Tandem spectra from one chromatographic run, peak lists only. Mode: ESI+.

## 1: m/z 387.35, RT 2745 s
intense [25-100%]: 111.0444 129.0547 147.0651. moderate [5-25%]: 130.0580 133.0860 285.0092 341.2361 355.0694. faint [0-5%]: 286.0097 342.2394 353.1270 356.0701 359.2460 369.3365.

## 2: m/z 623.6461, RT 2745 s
intense [25-100%]: 59.0500 312.3257. moderate [5-25%]: 57.0344 227.2005 228.2040 313.3291. faint [0-5%]: 57.0707 69.0707 71.0863 87.0446 88.0763 115.0757 117.0914 119.0858.

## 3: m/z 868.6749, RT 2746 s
intense [25-100%]: 227.2005 255.2318. moderate [5-25%]: 228.2039 256.2350. faint [0-5%]: 69.0707 71.0864 81.0705 85.1020 87.0447 89.0603 95.0861 109.1016 117.0914 149.0235.

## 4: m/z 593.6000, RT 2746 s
intense [25-100%]: 312.3258. moderate [5-25%]: 256.2633 282.2790 284.2945 313.3289. faint [0-5%]: 175.1331 247.2420 265.2521 285.0093 310.3100 315.1473 335.1161 353.1266 355.0695.

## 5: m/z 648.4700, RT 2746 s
intense [25-100%]: 312.3256 648.4622. moderate [5-25%]: 283.2629 303.3045 313.3289 321.3140 338.3411 347.1760 441.2910. faint [0-5%]: 227.2001 264.2683 278.2836 442.2950 591.3964.

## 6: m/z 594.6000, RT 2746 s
intense [25-100%]: 312.3259. moderate [5-25%]: 256.2633 282.2791 284.2946 313.3287. faint [0-5%]: 175.1331 247.2420 265.2520 285.0091 285.2984 299.0616 310.3102 315.1473 353.1269.

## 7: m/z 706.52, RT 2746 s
intense [25-100%]: 227.2005 233.1744 312.3259. moderate [5-25%]: 283.2622 309.2783 341.2361 353.1271 413.2658 521.3088 579.3529 621.4189 637.3923 679.4598 695.4319.

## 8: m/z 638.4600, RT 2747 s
intense [25-100%]: 189.1122 231.1590 233.1746 283.2627 311.2935 312.3267 313.2030 341.2361 389.2505 413.2657 447.2934 505.3336 563.3782 621.4196.

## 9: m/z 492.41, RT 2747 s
intense [25-100%]: 149.0233 207.1015 241.0017 265.9617 266.9588 268.9588 335.1162 341.2362 353.1267 413.3235. moderate [5-25%]: 222.9907 329.1764 342.2389 413.2657.

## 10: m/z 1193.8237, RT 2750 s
intense [25-100%]: 301.1406 413.2657 414.2691. moderate [5-25%]: 149.0233 171.0052 189.0166 302.1441. faint [0-5%]: 95.0861 150.0265 415.2722.

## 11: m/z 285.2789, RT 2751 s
intense [25-100%]: 57.0707 69.0706 71.0863 83.0861 85.1018 97.1017 111.0444. moderate [5-25%]: 55.0551 81.0705 89.0603 95.0861 103.0758 113.0601 157.0860.

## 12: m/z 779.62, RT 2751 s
intense [25-100%]: 227.2005 233.1748 241.1793 259.1902 285.0083 312.3255 313.3285 355.0687 393.2957 413.2657 679.4564. moderate [5-25%]: 309.2786 505.3344 621.4143.

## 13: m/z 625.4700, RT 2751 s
intense [25-100%]: 312.3255 313.3287 625.4643. moderate [5-25%]: 149.0232. faint [0-5%]: 175.1326 314.3322 341.2351.

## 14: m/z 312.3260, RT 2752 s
intense [25-100%]: 312.3257. moderate [5-25%]: 57.0707 69.0706 71.0863 88.0763 102.0918 161.0960. faint [0-5%]: 74.0608 81.0705 83.0862 85.1018 95.0861 97.1016 135.0442.

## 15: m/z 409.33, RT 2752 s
intense [25-100%]: 149.0234. moderate [5-25%]: 150.0266 167.0339.

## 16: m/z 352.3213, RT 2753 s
intense [25-100%]: 57.0708 67.0550 69.0707 71.0863 81.0705 83.0862 95.0861 97.1017 109.1016 123.1171. moderate [5-25%]: 85.1018 89.0603 107.0860 121.1015.

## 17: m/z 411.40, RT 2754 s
intense [25-100%]: 189.0158 301.1407. moderate [5-25%]: 149.0234 150.0267 171.0053 341.2364.

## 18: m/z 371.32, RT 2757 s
intense [25-100%]: 111.0444 129.0547 285.0092. moderate [5-25%]: 130.0580 147.0651 268.2629 268.9774 286.0096 287.0065 355.0694. faint [0-5%]: 112.0477 299.0616 312.3257 356.0706.

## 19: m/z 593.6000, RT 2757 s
intense [25-100%]: 312.3258. moderate [5-25%]: 175.1330 256.2633 282.2790 284.2946 285.0094 310.3103 313.3291 315.1475 353.1266. faint [0-5%]: 233.1742 247.2421 355.0695 413.2659.

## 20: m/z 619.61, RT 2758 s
intense [25-100%]: 227.2004. moderate [5-25%]: 175.1330 199.1693 228.2038 247.2418 255.2316 265.2511 282.2788 284.2945 303.3042 312.3257 321.3145 338.3412. faint [0-5%]: 233.1743.

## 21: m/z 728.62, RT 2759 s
intense [25-100%]: 233.1748 323.2245 340.3569 341.2354 356.2117 357.2091 393.2971 413.2661. moderate [5-25%]: 338.2001 341.1982 342.2384 359.2461 537.4868 563.3770.

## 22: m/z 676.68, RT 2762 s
intense [25-100%]: 303.3043 321.3148 338.3413 339.3447 340.3568 393.2972. moderate [5-25%]: 233.1744 268.2629 282.2793 304.3079 322.3185 447.2930 505.3364 621.4193.

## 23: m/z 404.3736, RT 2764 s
intense [25-100%]: 57.0707 69.0706 71.0863 81.0705 83.0862 85.1018 95.0861 97.1017 109.1016 283.2628 373.0914. moderate [5-25%]: 67.0550 123.1171 369.3360.

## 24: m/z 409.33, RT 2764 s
intense [25-100%]: 149.0233. moderate [5-25%]: 150.0266 167.0339. faint [0-5%]: 409.3289.

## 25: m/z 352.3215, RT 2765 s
intense [25-100%]: 57.0707 67.0550 69.0706 71.0863 81.0705 83.0862 95.0861 97.1017 109.1016 123.1170. moderate [5-25%]: 89.0603 107.0859 121.1015 135.1169.

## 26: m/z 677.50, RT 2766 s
intense [25-100%]: 303.3041 321.3147 338.3412 339.3448 340.3566 393.2980. moderate [5-25%]: 233.1744 259.2420 282.2791 304.3078 322.3179 341.3602 563.3735 621.4185.

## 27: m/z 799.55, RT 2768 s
intense [25-100%]: 279.1584 413.2655. moderate [5-25%]: 301.1429 307.2620 335.1160 341.2370 353.1264 414.2699 544.6749 563.3752 567.5582 591.3343 679.4556 681.4771.

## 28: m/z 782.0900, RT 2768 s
intense [25-100%]: 393.2971 413.2658. moderate [5-25%]: 301.1408 394.3006 414.2693. faint [0-5%]: 281.1720.

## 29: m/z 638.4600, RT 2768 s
intense [25-100%]: 189.1121 231.1589 233.1747 283.2622 311.1891 313.2025 341.2359 389.2500 416.1467 429.2327 447.2923 505.3335 563.3751 621.4164.

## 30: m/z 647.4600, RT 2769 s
intense [25-100%]: 441.2914 647.4592. moderate [5-25%]: 278.2840 283.2625 312.3257 347.1766 442.2943 591.3951. faint [0-5%]: 227.2002 291.1140 338.3413 348.1800 385.2290 592.3994.

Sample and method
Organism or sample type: Theonella swinhoei
Instrument: Q Exactive
Study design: Extracts of Theonella swinhoei (white chemotype) sponges from Israel and Japan were analysed by LC-MS to study production of theonellamide peptides. Runs cover whole sponge, separated cell fractions and different extraction or acquisition settings.
Preparation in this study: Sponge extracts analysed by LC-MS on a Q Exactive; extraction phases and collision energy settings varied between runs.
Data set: Theonella swinhoei (white chemotype)
